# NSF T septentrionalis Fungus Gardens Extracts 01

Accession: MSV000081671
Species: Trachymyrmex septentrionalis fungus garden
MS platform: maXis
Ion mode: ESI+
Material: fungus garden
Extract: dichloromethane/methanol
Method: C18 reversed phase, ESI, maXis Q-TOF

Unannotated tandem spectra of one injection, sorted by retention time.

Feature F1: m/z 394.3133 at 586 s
m=392.388 h=100 | m=379.315 h=4 | m=310.313 h=13 | m=294.280 h=4 | m=293.305 h=7 | m=293.283 h=6 | m=275.277 h=5 | m=240.233 h=4 | m=233.230 h=4 | m=226.216 h=3 | m=219.210 h=5 | m=213.215 h=5 | m=210.188 h=4 | m=209.183 h=5

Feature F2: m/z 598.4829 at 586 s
m=582.476 h=10 | m=581.476 h=56 | m=580.472 h=100 | m=490.310 h=15 | m=488.300 h=23 | m=282.136 h=15 | m=265.128 h=13 | m=264.121 h=89 | m=262.107 h=23 | m=236.132 h=15 | m=220.099 h=12 | m=218.115 h=16 | m=192.138 h=27 | m=190.124 h=10

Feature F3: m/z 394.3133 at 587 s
m=392.387 h=100 | m=392.207 h=3 | m=311.314 h=6 | m=310.306 h=26 | m=293.308 h=4 | m=293.274 h=3 | m=276.270 h=5 | m=275.272 h=9 | m=256.268 h=6 | m=219.210 h=5 | m=213.207 h=4 | m=200.965 h=6 | m=199.976 h=3 | m=197.201 h=3

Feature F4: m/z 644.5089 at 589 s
m=642.584 h=26 | m=545.290 h=19 | m=403.314 h=19 | m=385.315 h=21 | m=371.332 h=26 | m=370.255 h=35 | m=354.259 h=22 | m=352.248 h=42 | m=334.242 h=36 | m=306.242 h=20 | m=304.230 h=70 | m=293.228 h=22 | m=292.227 h=51 | m=209.190 h=100

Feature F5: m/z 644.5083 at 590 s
m=395.290 h=34 | m=385.312 h=30 | m=376.112 h=22 | m=371.326 h=35 | m=370.256 h=50 | m=363.172 h=24 | m=354.259 h=33 | m=352.251 h=42 | m=346.272 h=26 | m=322.233 h=31 | m=304.229 h=88 | m=292.224 h=50 | m=209.188 h=100 | m=197.076 h=27

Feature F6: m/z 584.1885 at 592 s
m=581.380 h=6 | m=567.459 h=5 | m=502.271 h=7 | m=471.338 h=6 | m=419.201 h=12 | m=418.207 h=32 | m=417.201 h=100 | m=373.173 h=5 | m=336.126 h=11 | m=335.126 h=26 | m=307.125 h=6 | m=282.188 h=12 | m=246.112 h=9 | m=245.110 h=41

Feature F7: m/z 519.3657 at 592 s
m=519.368 h=100 | m=408.267 h=10 | m=407.239 h=62 | m=377.181 h=21 | m=363.179 h=24 | m=358.257 h=8 | m=350.283 h=10 | m=307.108 h=23 | m=275.233 h=8 | m=254.089 h=14 | m=252.045 h=13 | m=251.047 h=88 | m=249.102 h=9 | m=241.200 h=9

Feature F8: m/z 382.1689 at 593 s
m=380.387 h=8 | m=300.317 h=3 | m=299.314 h=12 | m=298.311 h=49 | m=284.295 h=4 | m=202.967 h=1 | m=201.962 h=8 | m=200.969 h=8 | m=199.966 h=100 | m=168.978 h=1 | m=166.987 h=5 | m=165.979 h=3

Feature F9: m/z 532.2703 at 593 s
m=532.265 h=100 | m=530.544 h=13 | m=530.365 h=15 | m=529.286 h=13 | m=477.220 h=15 | m=476.199 h=71 | m=363.166 h=29 | m=317.088 h=13 | m=316.082 h=55 | m=260.017 h=23 | m=239.145 h=88 | m=198.103 h=13 | m=197.097 h=29 | m=177.101 h=12

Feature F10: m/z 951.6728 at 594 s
m=714.496 h=91 | m=673.281 h=85 | m=634.476 h=82 | m=624.396 h=76 | m=511.306 h=37 | m=493.299 h=50 | m=430.268 h=35 | m=412.244 h=36 | m=405.233 h=45 | m=394.233 h=100 | m=369.307 h=44 | m=310.274 h=46 | m=307.199 h=53 | m=231.170 h=35

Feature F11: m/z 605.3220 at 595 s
m=603.428 h=38 | m=602.562 h=23 | m=602.439 h=98 | m=490.316 h=17 | m=404.230 h=18 | m=379.187 h=24 | m=302.185 h=27 | m=296.189 h=20 | m=255.067 h=19 | m=213.022 h=32 | m=207.102 h=22 | m=194.926 h=30 | m=181.046 h=100 | m=170.970 h=39

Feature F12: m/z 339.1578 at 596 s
m=337.289 h=3 | m=337.251 h=1 | m=337.184 h=3 | m=319.163 h=3 | m=294.146 h=1 | m=284.295 h=3 | m=270.276 h=3 | m=258.264 h=9 | m=257.276 h=13 | m=256.263 h=100 | m=241.080 h=3 | m=169.990 h=5 | m=168.993 h=4 | m=167.999 h=4

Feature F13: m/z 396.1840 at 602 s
m=394.486 h=1 | m=394.347 h=25 | m=353.238 h=1 | m=343.277 h=1 | m=313.353 h=1 | m=312.324 h=1 | m=299.240 h=1 | m=284.201 h=1 | m=201.960 h=8 | m=200.969 h=15 | m=199.966 h=100 | m=189.057 h=1 | m=167.025 h=1 | m=166.987 h=5

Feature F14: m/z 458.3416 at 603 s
m=458.346 h=16 | m=456.449 h=6 | m=440.416 h=2 | m=424.056 h=2 | m=375.244 h=5 | m=366.416 h=2 | m=323.125 h=2 | m=314.276 h=3 | m=309.304 h=2 | m=259.244 h=2 | m=221.115 h=15 | m=220.112 h=100 | m=195.172 h=2 | m=177.164 h=2

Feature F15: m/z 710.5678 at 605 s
m=708.532 h=47 | m=708.397 h=19 | m=707.528 h=64 | m=596.397 h=32 | m=595.396 h=44 | m=480.321 h=19 | m=429.298 h=88 | m=424.272 h=42 | m=411.293 h=50 | m=394.284 h=23 | m=393.274 h=100 | m=385.306 h=24 | m=312.146 h=19 | m=235.205 h=51

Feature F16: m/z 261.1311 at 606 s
m=261.128 h=100 | m=257.888 h=8 | m=249.147 h=10 | m=246.154 h=6 | m=242.111 h=10 | m=235.078 h=4 | m=234.058 h=13 | m=214.133 h=13 | m=184.097 h=8

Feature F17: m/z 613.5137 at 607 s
m=613.517 h=34 | m=499.243 h=39 | m=493.784 h=16 | m=404.320 h=19 | m=403.310 h=35 | m=386.309 h=51 | m=385.304 h=100 | m=357.271 h=18 | m=350.264 h=19 | m=349.285 h=43 | m=344.294 h=17 | m=343.297 h=24 | m=339.287 h=17 | m=235.205 h=22

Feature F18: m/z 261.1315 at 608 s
m=261.132 h=100 | m=259.159 h=9 | m=235.178 h=5 | m=229.902 h=9 | m=200.010 h=14

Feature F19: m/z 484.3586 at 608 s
m=484.354 h=38 | m=482.469 h=22 | m=481.325 h=26 | m=466.393 h=18 | m=464.394 h=32 | m=399.253 h=19 | m=277.064 h=21 | m=272.257 h=23 | m=254.248 h=28 | m=239.084 h=23 | m=220.113 h=100 | m=210.090 h=25 | m=207.114 h=33 | m=205.105 h=20

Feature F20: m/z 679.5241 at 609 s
m=679.524 h=31 | m=596.474 h=21 | m=595.467 h=49 | m=521.395 h=19 | m=483.341 h=21 | m=466.335 h=21 | m=465.330 h=82 | m=409.268 h=38 | m=392.262 h=24 | m=391.260 h=100 | m=353.207 h=26 | m=336.203 h=13 | m=335.196 h=45 | m=279.133 h=53

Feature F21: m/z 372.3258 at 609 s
m=372.326 h=100 | m=370.393 h=2 | m=370.310 h=5 | m=370.257 h=2 | m=369.394 h=1 | m=356.288 h=1 | m=294.058 h=1 | m=291.250 h=8 | m=290.246 h=20 | m=274.218 h=2 | m=260.208 h=1 | m=251.153 h=1 | m=219.169 h=2 | m=187.107 h=1

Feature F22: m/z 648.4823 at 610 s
m=490.356 h=21 | m=406.224 h=46 | m=379.228 h=18 | m=378.226 h=100 | m=337.235 h=29 | m=332.223 h=24 | m=322.165 h=21 | m=309.205 h=20 | m=304.157 h=32 | m=286.143 h=66 | m=265.179 h=31 | m=193.120 h=25 | m=190.121 h=23 | m=177.088 h=50

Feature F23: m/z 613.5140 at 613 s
m=613.513 h=30 | m=403.318 h=33 | m=386.308 h=26 | m=385.303 h=100 | m=368.287 h=27 | m=367.295 h=38 | m=365.283 h=19 | m=349.284 h=45 | m=343.296 h=41 | m=270.241 h=14 | m=235.209 h=17 | m=223.066 h=15 | m=195.067 h=21 | m=177.087 h=15

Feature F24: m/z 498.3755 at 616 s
m=496.361 h=9 | m=360.368 h=10 | m=343.187 h=8 | m=329.295 h=8 | m=267.009 h=8 | m=261.070 h=8 | m=249.206 h=8 | m=241.106 h=15 | m=223.114 h=10 | m=208.121 h=11 | m=207.171 h=10 | m=207.117 h=100 | m=189.170 h=8 | m=181.995 h=9

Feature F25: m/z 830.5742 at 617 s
m=830.575 h=100 | m=828.559 h=14 | m=828.475 h=3 | m=771.558 h=9 | m=770.565 h=4 | m=768.539 h=4 | m=718.455 h=3 | m=352.174 h=7 | m=350.156 h=3 | m=335.165 h=6 | m=334.167 h=11 | m=297.132 h=3 | m=295.117 h=4 | m=249.115 h=3

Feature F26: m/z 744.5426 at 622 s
m=744.538 h=100 | m=742.518 h=16 | m=688.514 h=7 | m=685.523 h=5 | m=684.518 h=12 | m=667.543 h=4 | m=632.405 h=4 | m=572.385 h=4 | m=309.157 h=4 | m=308.147 h=5 | m=269.103 h=6 | m=253.103 h=5 | m=251.095 h=7 | m=197.081 h=5

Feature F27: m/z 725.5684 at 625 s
m=723.528 h=10 | m=667.538 h=9 | m=429.296 h=12 | m=411.285 h=17 | m=393.271 h=13 | m=382.219 h=10 | m=340.210 h=10 | m=312.137 h=10 | m=308.147 h=15 | m=294.137 h=25 | m=251.145 h=11 | m=250.143 h=100 | m=208.132 h=16 | m=197.083 h=8

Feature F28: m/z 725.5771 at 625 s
m=452.335 h=66 | m=429.292 h=56 | m=411.282 h=29 | m=394.272 h=19 | m=393.274 h=39 | m=354.225 h=22 | m=340.211 h=47 | m=312.146 h=18 | m=308.152 h=28 | m=294.131 h=30 | m=251.088 h=26 | m=250.142 h=100 | m=248.125 h=18 | m=228.087 h=34

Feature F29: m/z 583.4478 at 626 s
m=581.904 h=11 | m=581.511 h=11 | m=563.390 h=8 | m=344.255 h=10 | m=327.073 h=8 | m=283.265 h=7 | m=283.085 h=10 | m=248.235 h=10 | m=247.076 h=83 | m=214.087 h=8 | m=192.017 h=8 | m=191.145 h=7 | m=191.010 h=100 | m=179.139 h=9

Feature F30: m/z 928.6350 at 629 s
m=928.636 h=100 | m=925.625 h=1 | m=870.620 h=2 | m=869.631 h=4 | m=849.657 h=2 | m=847.633 h=3 | m=672.396 h=7 | m=668.427 h=1 | m=421.252 h=2 | m=420.241 h=2 | m=403.237 h=2 | m=396.311 h=2 | m=339.184 h=1 | m=231.168 h=1

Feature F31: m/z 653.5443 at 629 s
m=544.361 h=17 | m=282.133 h=24 | m=280.117 h=23 | m=265.127 h=15 | m=264.122 h=100 | m=263.111 h=8 | m=262.107 h=61 | m=238.108 h=7 | m=236.128 h=11 | m=220.096 h=18 | m=218.117 h=9 | m=216.102 h=6 | m=192.139 h=15 | m=190.124 h=10

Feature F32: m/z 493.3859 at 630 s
m=493.387 h=82 | m=491.354 h=3 | m=440.317 h=3 | m=418.458 h=3 | m=383.268 h=7 | m=382.265 h=24 | m=381.261 h=100 | m=356.211 h=4 | m=270.144 h=3 | m=269.222 h=3 | m=269.135 h=20 | m=256.263 h=4 | m=233.211 h=4 | m=226.212 h=4

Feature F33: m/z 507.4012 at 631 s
m=507.399 h=100 | m=505.458 h=18 | m=504.501 h=15 | m=504.462 h=20 | m=475.331 h=13 | m=419.439 h=12 | m=290.878 h=15 | m=281.208 h=15 | m=268.199 h=12 | m=246.113 h=14 | m=245.244 h=15 | m=241.037 h=12 | m=224.202 h=13 | m=167.998 h=26

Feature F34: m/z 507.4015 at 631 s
m=507.400 h=100 | m=505.409 h=18 | m=504.467 h=20 | m=352.408 h=14 | m=259.168 h=14 | m=249.155 h=17 | m=246.226 h=15 | m=221.233 h=17 | m=210.194 h=14 | m=196.078 h=14 | m=193.150 h=15 | m=181.042 h=17 | m=169.998 h=23 | m=167.994 h=56

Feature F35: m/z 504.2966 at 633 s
m=502.447 h=14 | m=501.526 h=10 | m=427.196 h=10 | m=363.151 h=11 | m=284.295 h=30 | m=263.241 h=16 | m=245.222 h=11 | m=241.219 h=12 | m=209.195 h=11 | m=191.179 h=9 | m=169.988 h=17 | m=169.023 h=10 | m=168.995 h=18 | m=167.996 h=100

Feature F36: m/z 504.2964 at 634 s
m=501.724 h=7 | m=433.373 h=9 | m=418.990 h=8 | m=369.409 h=6 | m=293.307 h=8 | m=284.297 h=14 | m=278.147 h=7 | m=245.222 h=17 | m=232.134 h=8 | m=221.225 h=7 | m=191.176 h=8 | m=171.995 h=7 | m=169.000 h=9 | m=167.993 h=100

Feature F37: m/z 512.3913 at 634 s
m=376.321 h=20 | m=344.134 h=17 | m=312.179 h=18 | m=292.160 h=15 | m=282.281 h=26 | m=262.250 h=18 | m=255.251 h=18 | m=254.246 h=25 | m=254.038 h=17 | m=241.104 h=20 | m=217.198 h=16 | m=207.121 h=100 | m=207.090 h=16 | m=195.133 h=15

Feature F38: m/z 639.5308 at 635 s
m=639.539 h=89 | m=637.506 h=55 | m=636.496 h=76 | m=453.219 h=100 | m=411.322 h=53 | m=404.315 h=40 | m=385.306 h=78 | m=375.298 h=52 | m=369.306 h=54 | m=367.294 h=67 | m=357.279 h=83 | m=352.247 h=62 | m=327.075 h=82 | m=321.251 h=46

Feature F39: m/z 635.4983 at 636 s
m=635.498 h=100 | m=633.487 h=44 | m=633.450 h=27 | m=632.606 h=13 | m=618.466 h=22 | m=579.371 h=28 | m=521.423 h=71 | m=453.224 h=35 | m=419.325 h=15 | m=385.304 h=17 | m=367.300 h=16 | m=339.296 h=15 | m=335.273 h=17 | m=326.358 h=13

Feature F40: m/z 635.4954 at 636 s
m=635.493 h=100 | m=633.592 h=10 | m=633.486 h=58 | m=618.466 h=20 | m=617.494 h=35 | m=521.413 h=28 | m=453.218 h=19 | m=419.321 h=12 | m=403.310 h=9 | m=379.259 h=12 | m=368.288 h=15 | m=357.284 h=10 | m=327.068 h=9 | m=192.139 h=14

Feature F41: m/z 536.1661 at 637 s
m=415.038 h=17 | m=391.205 h=16 | m=361.019 h=14 | m=345.974 h=14 | m=344.977 h=37 | m=317.065 h=12 | m=301.052 h=13 | m=300.064 h=15 | m=299.062 h=100 | m=282.279 h=24 | m=282.047 h=11 | m=281.051 h=37 | m=251.050 h=15 | m=239.093 h=13

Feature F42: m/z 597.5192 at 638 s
m=597.515 h=52 | m=595.601 h=39 | m=594.525 h=39 | m=579.364 h=47 | m=454.225 h=49 | m=453.215 h=55 | m=399.224 h=37 | m=376.319 h=100 | m=373.276 h=61 | m=352.310 h=54 | m=351.305 h=66 | m=327.080 h=56 | m=234.184 h=38 | m=182.164 h=41

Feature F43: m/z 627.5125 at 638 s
m=627.508 h=100 | m=625.421 h=5 | m=551.325 h=6 | m=496.269 h=9 | m=495.261 h=12 | m=439.200 h=5 | m=417.350 h=3 | m=399.291 h=4 | m=373.286 h=3 | m=368.278 h=4 | m=345.246 h=11 | m=323.284 h=5 | m=265.193 h=4 | m=223.064 h=7

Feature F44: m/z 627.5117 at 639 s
m=627.506 h=100 | m=625.432 h=9 | m=496.274 h=4 | m=495.271 h=8 | m=400.299 h=4 | m=399.296 h=7 | m=373.287 h=12 | m=359.033 h=4 | m=356.061 h=5 | m=355.068 h=4 | m=349.286 h=5 | m=345.252 h=7 | m=265.201 h=6 | m=225.041 h=5

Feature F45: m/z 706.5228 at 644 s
m=706.527 h=100 | m=704.617 h=7 | m=703.545 h=8 | m=595.411 h=20 | m=594.403 h=45 | m=591.454 h=8 | m=581.284 h=10 | m=550.405 h=10 | m=492.327 h=7 | m=395.287 h=10 | m=357.066 h=10 | m=207.034 h=8 | m=191.129 h=7 | m=177.097 h=7

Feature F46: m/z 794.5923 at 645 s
m=705.522 h=70 | m=251.090 h=66 | m=245.110 h=11 | m=243.214 h=11 | m=234.086 h=14 | m=233.082 h=100 | m=231.213 h=11 | m=229.196 h=14 | m=217.199 h=18 | m=205.088 h=32 | m=201.162 h=15 | m=189.089 h=12 | m=177.163 h=13 | m=177.090 h=15

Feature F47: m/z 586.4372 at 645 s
m=586.436 h=4 | m=583.610 h=1 | m=532.385 h=2 | m=531.375 h=8 | m=530.372 h=31 | m=476.323 h=5 | m=475.314 h=32 | m=474.312 h=100 | m=419.252 h=8 | m=418.249 h=27 | m=362.186 h=3 | m=306.140 h=2 | m=282.156 h=2 | m=208.131 h=1

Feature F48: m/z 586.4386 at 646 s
m=531.376 h=14 | m=530.375 h=35 | m=476.324 h=11 | m=475.314 h=36 | m=474.309 h=100 | m=418.243 h=37 | m=353.292 h=5 | m=338.220 h=5 | m=324.194 h=9 | m=296.171 h=6 | m=288.319 h=11 | m=284.267 h=4 | m=235.091 h=8

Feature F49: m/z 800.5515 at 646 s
m=798.618 h=4 | m=738.545 h=8 | m=707.538 h=12 | m=706.727 h=4 | m=706.527 h=51 | m=705.516 h=100 | m=672.415 h=4 | m=349.173 h=4 | m=305.115 h=6 | m=297.244 h=4 | m=281.117 h=4 | m=229.082 h=10 | m=213.059 h=5 | m=192.100 h=4

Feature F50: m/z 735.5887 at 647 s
m=735.581 h=27 | m=732.417 h=9 | m=624.458 h=14 | m=577.469 h=13 | m=539.426 h=14 | m=538.329 h=9 | m=528.299 h=12 | m=521.396 h=24 | m=409.271 h=15 | m=392.264 h=41 | m=391.260 h=100 | m=381.268 h=9 | m=364.259 h=9 | m=297.140 h=13

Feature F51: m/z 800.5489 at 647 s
m=737.494 h=7 | m=708.570 h=7 | m=708.527 h=8 | m=707.531 h=26 | m=706.664 h=6 | m=706.527 h=76 | m=705.522 h=100 | m=691.480 h=7 | m=690.529 h=7 | m=622.416 h=6 | m=408.429 h=7 | m=306.160 h=11 | m=230.082 h=6 | m=229.080 h=17

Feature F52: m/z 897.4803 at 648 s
m=824.417 h=15 | m=731.415 h=10 | m=676.344 h=24 | m=675.352 h=63 | m=620.284 h=19 | m=619.284 h=62 | m=614.961 h=9 | m=565.235 h=11 | m=564.227 h=29 | m=563.223 h=100 | m=471.231 h=12 | m=415.174 h=19 | m=376.134 h=11 | m=371.235 h=12

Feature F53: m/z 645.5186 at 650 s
m=645.515 h=100 | m=642.524 h=3 | m=629.481 h=3 | m=492.347 h=2 | m=390.302 h=3 | m=389.277 h=11 | m=385.308 h=4 | m=370.320 h=3 | m=367.299 h=4 | m=354.263 h=3 | m=351.298 h=3 | m=349.281 h=4 | m=245.843 h=2 | m=205.194 h=2

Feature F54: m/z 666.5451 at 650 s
m=666.538 h=24 | m=650.555 h=15 | m=649.546 h=40 | m=648.536 h=100 | m=609.500 h=26 | m=608.493 h=54 | m=607.368 h=18 | m=537.307 h=20 | m=403.306 h=19 | m=385.304 h=75 | m=384.311 h=27 | m=367.290 h=20 | m=350.281 h=15 | m=174.074 h=19

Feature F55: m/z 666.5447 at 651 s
m=666.553 h=21 | m=650.536 h=15 | m=649.541 h=43 | m=648.535 h=100 | m=609.505 h=17 | m=608.506 h=52 | m=590.484 h=14 | m=403.314 h=38 | m=385.302 h=68 | m=383.289 h=20 | m=376.280 h=13 | m=375.300 h=18 | m=367.291 h=27 | m=331.279 h=18

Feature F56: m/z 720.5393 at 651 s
m=720.539 h=100 | m=717.582 h=3 | m=610.421 h=6 | m=609.414 h=13 | m=608.416 h=46 | m=549.414 h=6 | m=548.390 h=12 | m=496.288 h=12 | m=452.305 h=3 | m=436.263 h=7 | m=390.275 h=4 | m=324.142 h=6 | m=320.150 h=3 | m=260.132 h=3

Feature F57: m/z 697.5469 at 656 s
m=697.546 h=100 | m=680.529 h=3 | m=657.460 h=3 | m=653.982 h=2 | m=641.527 h=2 | m=599.506 h=2 | m=575.515 h=4 | m=438.325 h=2 | m=437.023 h=2 | m=415.298 h=3 | m=373.291 h=2 | m=323.186 h=4 | m=287.079 h=3 | m=267.141 h=3

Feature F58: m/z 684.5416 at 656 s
m=670.406 h=13 | m=669.406 h=40 | m=591.353 h=14 | m=565.343 h=13 | m=557.277 h=8 | m=543.276 h=9 | m=295.117 h=11 | m=241.067 h=8 | m=240.061 h=14 | m=239.055 h=100 | m=222.046 h=6 | m=221.046 h=28 | m=195.064 h=8 | m=193.050 h=8

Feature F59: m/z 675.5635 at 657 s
m=675.558 h=21 | m=673.664 h=11 | m=673.601 h=16 | m=673.547 h=31 | m=672.532 h=100 | m=658.486 h=11 | m=657.541 h=9 | m=536.469 h=12 | m=419.325 h=11 | m=376.308 h=17 | m=375.302 h=30 | m=365.314 h=10 | m=295.224 h=9 | m=235.172 h=9

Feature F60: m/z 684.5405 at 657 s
m=681.567 h=10 | m=670.407 h=24 | m=669.406 h=42 | m=591.355 h=19 | m=566.353 h=17 | m=565.338 h=25 | m=543.260 h=10 | m=479.228 h=10 | m=295.116 h=14 | m=257.072 h=11 | m=239.055 h=100 | m=221.045 h=31 | m=211.060 h=10 | m=195.066 h=14
